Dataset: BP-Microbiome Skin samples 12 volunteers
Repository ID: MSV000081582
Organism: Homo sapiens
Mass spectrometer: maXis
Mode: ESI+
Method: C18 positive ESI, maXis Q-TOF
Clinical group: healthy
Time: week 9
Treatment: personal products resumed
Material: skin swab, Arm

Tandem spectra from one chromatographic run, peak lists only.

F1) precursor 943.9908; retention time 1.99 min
strong (>30%): 943.988 861.054 753.946 666.186 656.560 251.023
medium (5-30%): 934.894 897.118 884.309 847.690 821.713 804.887 763.122 739.037 724.844 681.107 659.140 605.088 587.439 551.653 522.230 514.022 498.523 443.153 431.979 404.129 375.012 344.198 335.152 320.109 279.060 223.091 221.044 181.046 150.968 139.056

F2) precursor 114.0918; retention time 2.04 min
strong (>30%): 114.092
weak (<5%): 111.379

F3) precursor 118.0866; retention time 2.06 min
strong (>30%): 118.087
medium (5-30%): 100.020

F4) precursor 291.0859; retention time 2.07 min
strong (>30%): 291.083 287.009 280.160 275.096 274.167 257.129 249.122 206.091 203.020 198.130 195.100 188.066 179.072 170.069 165.056 156.034 146.059 139.043 123.048 115.047
medium (5-30%): 284.915 272.192 249.078 145.110 137.027 127.042 123.078 111.050
weak (<5%): 237.240

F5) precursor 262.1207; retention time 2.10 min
strong (>30%): 262.121 245.037 244.113 243.155 227.142 221.005 217.136 211.095 209.124 205.144 205.092 199.085 191.138 190.180 189.074 188.070 187.092 181.115 170.061 159.099 132.078 115.082 104.070
medium (5-30%): 260.074 259.110 246.961 245.103 216.108 210.013 206.193 183.098 172.102 137.013 134.083 126.060 117.027

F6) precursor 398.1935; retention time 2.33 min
strong (>30%): 398.193 366.032 354.198 352.277 352.194 345.128 335.232 334.165 330.120 321.323 319.163 317.146 302.126 299.176 272.175 234.082 222.089 205.090 184.070 167.069 140.069 99.040
medium (5-30%): 394.093 354.172 353.188 317.093 303.095 291.038 268.069 267.116 260.205 239.010 195.077 185.077 168.078 88.043

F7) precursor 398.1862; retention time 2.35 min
strong (>30%): 398.190 352.188 167.069
medium (5-30%): 382.211 380.146 367.124 364.144 363.177 363.139 361.198 346.132 345.139 336.055 324.810 319.163 316.180 313.103 307.157 305.202 290.164 284.107 283.059 281.163 256.168 239.093 216.993 210.082 181.091 168.071 166.846 153.064 140.064 133.085 123.045 111.021 97.011

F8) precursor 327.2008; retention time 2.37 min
strong (>30%): 325.165 296.082 291.174 291.141 284.918 283.200 280.172 268.030 266.097 250.083 223.159 212.162 207.145 198.118 190.090 183.125 177.111 174.032 164.066 153.057 145.065 140.073 134.096 133.115 133.087 131.066 126.055 116.070 112.087 107.070 99.046 90.063 89.058 81.069
medium (5-30%): 294.156 250.057

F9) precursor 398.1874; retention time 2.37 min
strong (>30%): 398.191 167.070
medium (5-30%): 396.243 396.203 381.166 373.059 364.150 363.143 355.186 353.185 352.262 352.186 345.135 342.316 319.165 318.223 318.113 316.166 313.144 313.109 284.104 273.105 263.093 233.206 201.172 181.094 181.062 177.072 177.048 168.075 167.093 166.159 165.048 156.079 134.034 128.068

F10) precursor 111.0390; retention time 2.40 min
strong (>30%): 99.011 97.030 96.011 79.018
medium (5-30%): 101.112

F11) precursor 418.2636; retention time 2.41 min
strong (>30%): 418.267 403.245 401.282 401.238 398.228 395.215 373.939 359.195 329.156 328.197 318.184 313.126 303.094 294.166 287.188 255.131 247.146 243.137 231.062 203.148 202.098 193.070 175.122 159.076 154.076 146.087 145.082 133.091 132.113 131.077 129.105 122.072 102.058 101.065 97.101
medium (5-30%): 166.944

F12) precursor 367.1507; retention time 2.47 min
strong (>30%): 367.150 256.824
medium (5-30%): 365.222 365.134 350.143 349.931 349.288 349.131 331.128 329.683 329.095 314.994 305.164 304.165 304.106 286.151 279.163 274.197 247.096 243.084 234.094 230.135 219.071 211.109 210.146 191.144 167.068 164.112 151.110 149.091 139.051 137.059 136.070 115.075 108.120 105.070

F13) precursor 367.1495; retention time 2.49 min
strong (>30%): 367.148 277.203 212.081
medium (5-30%): 365.188 365.138 352.404 351.256 350.154 349.124 313.162 304.970 277.137 276.172 248.112 244.127 235.105 223.106 216.095 213.087 209.075 204.885 201.124 191.972 175.072 173.134 168.104 167.088 159.086 143.130 140.071 139.048 137.097 123.047 121.039 100.077 96.091

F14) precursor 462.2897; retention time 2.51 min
strong (>30%): 446.265 445.266 438.153 424.075 418.216 405.161 403.150 212.145 145.088 133.095 89.063
medium (5-30%): 447.272 446.171 408.211 391.725 374.123 351.084 319.117 285.136 276.145 275.122 265.109 261.059 250.083 249.071 229.924 219.133 219.080 212.194 195.116 193.885 192.096 177.115 167.072 148.088 123.045

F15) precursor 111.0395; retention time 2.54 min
strong (>30%): 97.026 87.003 74.972
medium (5-30%): 99.012 88.023 79.018
weak (<5%): 111.039

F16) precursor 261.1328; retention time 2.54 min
strong (>30%): 245.156 243.124 240.044 230.069 227.127 227.084 225.107 222.059 215.079 197.154 187.095 167.105 161.131 156.091 149.101 147.122 131.086 130.066 129.050 127.071 126.091 123.082 120.049 109.067 100.053 95.092
medium (5-30%): 245.134 245.056 241.141 227.162 217.125 208.110 173.115 163.108 155.105 141.091

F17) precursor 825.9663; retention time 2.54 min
strong (>30%): 825.961 467.190 303.101 283.121
medium (5-30%): 818.088 785.119 695.182 693.942 688.698 644.462 626.298 613.090 595.683 578.225 559.986 507.055 483.206 481.193 462.278 432.967 421.083 413.134 395.223 386.126 383.212 379.208 360.164 347.092 333.041 265.144 254.925 245.895 239.090 238.955 170.962 167.064

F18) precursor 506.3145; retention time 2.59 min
strong (>30%): 496.581 491.209 490.152 489.289 489.061 480.478 453.088 433.220 417.087 387.092 347.158 346.085 329.196 329.135 312.142 309.167 299.107 284.154 283.146 282.047 275.172 264.035 249.156 249.121 222.145 196.990 195.125 181.051 163.072 151.093 147.078 135.053 133.082 121.081 110.074 86.093

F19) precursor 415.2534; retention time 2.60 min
strong (>30%): 415.251 413.118 399.217 373.163 336.350 333.157 265.157 221.141 216.122 202.106 183.146 180.995 177.116 133.084 124.119 120.082 89.061
medium (5-30%): 413.077 408.669 398.212 387.166 381.158 374.093 370.097 367.108 355.134 308.975 305.088 264.908 242.146 207.981 183.114 176.107 173.115 167.010 115.038

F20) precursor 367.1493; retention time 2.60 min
strong (>30%): 367.151 349.141 198.088 129.059 101.064
medium (5-30%): 365.206 365.172 356.022 349.027 347.199 347.147 319.167 310.217 305.143 300.039 285.153 275.125 259.151 248.078 225.150 210.082 193.119 191.069 188.071 184.070 180.079 169.054 165.094 161.065 159.101 157.987 149.096 136.074 121.039 109.052 102.046

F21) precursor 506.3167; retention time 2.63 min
strong (>30%): 501.729 493.410 491.311 490.291 489.290 486.375 475.836 446.788 441.054 364.110 321.095 318.230 288.112 283.150 271.098 268.163 263.086 261.139 259.103 251.149 251.125 243.016 233.144 189.107 183.114 173.139 151.046 150.102 137.062 133.086 133.044 112.077 101.058 89.059
medium (5-30%): 506.318 295.132

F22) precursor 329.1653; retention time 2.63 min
strong (>30%): 329.163 311.861 293.209 293.090 277.127 276.040 270.153 269.183 269.136 257.149 256.110 245.065 241.101 233.094 223.133 222.963 212.118 197.087 195.978 194.079 191.105 175.146 174.103 173.133 173.102 173.060 167.090 149.091 149.063 146.087 145.050 142.097 131.048 127.080 107.048 102.092

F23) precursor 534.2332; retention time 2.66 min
strong (>30%): 327.121 315.119 285.112 273.109 271.098 205.127 167.073 161.062 137.060
medium (5-30%): 520.016 490.949 486.265 485.275 473.034 431.707 416.929 339.193 339.057 333.074 330.029 303.115 297.101 283.146 256.139 213.113 208.062 201.107 196.023 195.105 180.079 179.072 172.079 159.090 137.086 119.047 110.072

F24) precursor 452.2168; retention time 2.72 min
strong (>30%): 452.218 156.079
medium (5-30%): 437.218 436.806 434.244 433.243 418.192 407.199 406.209 403.142 401.149 396.180 391.123 363.098 335.189 331.121 296.140 283.109 279.176 278.068 277.114 277.064 257.129 243.106 231.047 225.109 222.148 219.059 206.125 201.048 185.113 173.126 166.079 133.099 133.063 97.003

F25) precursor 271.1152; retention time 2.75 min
strong (>30%): 271.119 266.045 258.115 255.121 255.033 253.138 249.062 248.893 247.058 247.027 237.133 221.183 210.991 194.135 177.130 169.051 162.099 161.040 159.081 151.095 147.124 141.054 139.117 139.077 139.040 125.064 100.087
medium (5-30%): 255.163 248.018 231.059 208.142 197.054 192.104 190.120 167.118 127.082

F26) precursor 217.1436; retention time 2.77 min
strong (>30%): 217.144
medium (5-30%): 201.117 200.169 199.144 196.087 191.105 189.099 183.098 181.089 179.000 172.115 169.064 159.119 159.081 158.115 157.054 134.046 129.066 125.095 123.122 119.027 113.093 97.101

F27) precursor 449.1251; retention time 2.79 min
strong (>30%): 449.125 177.067
medium (5-30%): 447.182 447.091 431.261 423.882 394.926 342.102 305.126 284.077 278.101 275.141 273.067 261.187 256.161 256.053 251.124 233.118 228.128 225.112 224.096 207.113 207.076 195.080 191.105 182.085 179.074 178.068 175.088 170.126 167.041 124.041 123.043 110.080 100.866 97.006

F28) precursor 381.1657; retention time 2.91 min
strong (>30%): 381.167
medium (5-30%): 363.217 363.153 350.213 347.169 347.136 345.224 345.143 344.829 338.180 333.130 329.160 319.163 273.164 273.111 272.145 262.133 261.126 248.313 243.124 239.130 232.078 221.133 207.069 183.055 181.044 179.066 173.070 167.067 156.074 151.093 133.091 123.113 122.045 121.040 80.945

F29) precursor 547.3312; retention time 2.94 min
strong (>30%): 547.326 545.197 542.252 529.194 517.199 512.207 511.236 462.125 403.026 399.069 364.163 336.070 331.135 329.156 327.197 307.152 306.165 304.134 303.150 302.154 300.187 286.020 284.094 280.177 271.045 253.132 217.157 185.089 185.040 182.050 181.104 167.070 133.083 127.073 89.060 86.099

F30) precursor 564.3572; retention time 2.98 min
strong (>30%): 564.350 562.638 562.164 557.791 547.326 526.185 515.655 512.293 486.055 394.129 372.207 332.124 325.097 301.101 299.176 298.111 297.031 285.133 273.075 252.073 227.049 223.780 221.130 213.133 212.136 207.116 201.093 197.090 193.053 190.112 182.136 181.053 168.068 135.044 132.069 89.061

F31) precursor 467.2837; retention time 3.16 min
strong (>30%): 465.061 442.751 435.235 432.276 415.270 393.127 391.193 349.239 349.182 347.171 345.242 328.210 327.196 305.213 283.173 259.122 239.150 218.119 197.083 195.122 177.136 174.098 169.051 168.130 153.055 151.095 133.086 110.071 110.028 103.040 89.060
medium (5-30%): 159.136 131.069 109.028 106.050 99.079

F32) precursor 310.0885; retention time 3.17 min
strong (>30%): 310.087 304.082 293.138 292.121 291.194 291.155 291.101 272.917 264.206 263.133 263.109 261.097 255.131 249.100 248.090 247.083 239.127 238.096 237.093 236.124 228.068 227.084 222.068 219.080 217.081 214.986 211.071 205.002 178.081 174.967 171.136 169.121 163.075 162.041 143.084 95.090

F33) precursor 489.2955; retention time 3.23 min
strong (>30%): 487.269 481.250 479.246 464.774 457.776 456.258 435.221 411.100 394.207 392.201 391.192 371.253 371.228 368.225 349.182 348.170 345.230 329.163 317.156 305.161 303.191 303.146 300.204 283.176 261.131 241.108 239.150 195.124 177.110 173.079 169.129 153.054 151.101 145.086 133.088 109.029

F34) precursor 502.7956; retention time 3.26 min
strong (>30%): 501.211 476.308 372.219 350.187 328.174 327.204 283.177 259.100 239.147 206.053 195.124 109.028 99.044
medium (5-30%): 480.138 470.776 462.240 435.238 432.269 393.206 391.199 345.233 336.693 330.159 313.126 283.213 256.172 231.089 197.073 177.109 172.078 167.028 137.094 135.042 97.028 89.059 76.074

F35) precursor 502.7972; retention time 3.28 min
strong (>30%): 501.210 485.283 479.234 457.147 417.225 393.207 391.237 389.254 346.155 310.192 306.102 305.150 300.198 285.141 283.173 241.103 239.149 233.118 223.141 187.079 183.149 177.111 169.126 168.121 153.053 149.059 140.068 137.064 133.083 131.054 129.093 109.030 107.070 98.063 89.060 87.042

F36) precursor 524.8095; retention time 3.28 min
strong (>30%): 523.279 507.494 480.727 469.310 420.048 392.199 388.253 371.224 361.179 343.096 329.165 327.203 325.129 324.183 317.156 305.151 300.204 287.127 285.138 283.174 239.151 237.121 195.144 195.123 187.128 181.050 177.115 167.072 153.055 151.096 133.115 113.057 109.028 108.076 90.065 85.031

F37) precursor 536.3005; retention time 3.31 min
strong (>30%): 523.270 520.340 511.262 509.799 479.244 435.218 432.292 393.208 372.222 351.166 350.196 349.183 342.691 329.199 329.159 327.202 305.158 300.203 293.134 285.138 283.175 261.129 259.122 251.083 240.147 239.147 217.107 214.109 195.123 177.115 153.057 151.069 137.065 133.086 109.028 89.061

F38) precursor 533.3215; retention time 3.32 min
strong (>30%): 523.270 509.301 508.793 437.233 435.226 391.197 349.180 344.227 336.686 329.160 327.200 323.150 305.156 285.134 283.175 239.148 197.080 195.123 177.113 168.121 154.057 153.053 133.085 109.029 89.058
medium (5-30%): 476.301 462.257 439.244 402.141 388.254 314.679 306.137 262.145 216.121 212.147 175.097

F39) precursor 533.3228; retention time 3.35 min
strong (>30%): 531.185 524.276 523.270 511.269 508.817 508.783 497.224 479.247 436.226 435.231 432.274 418.214 393.213 388.255 371.227 349.185 347.181 344.218 341.019 327.200 315.186 305.156 300.208 283.176 256.171 241.103 240.155 239.152 197.126 195.121 177.112 173.078 153.052 133.085 128.056 89.063

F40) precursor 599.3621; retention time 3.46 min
strong (>30%): 523.278 481.257 439.740 437.236 432.284 415.258 403.234 393.208 371.229 344.227 300.216 286.129 285.132 283.176 256.176 239.147 217.103 195.121 177.112 153.053 133.087 109.027 89.060
medium (5-30%): 595.921 592.693 575.335 435.230 424.763 358.705 287.151 284.176 273.170 221.139 212.151 197.091 151.039
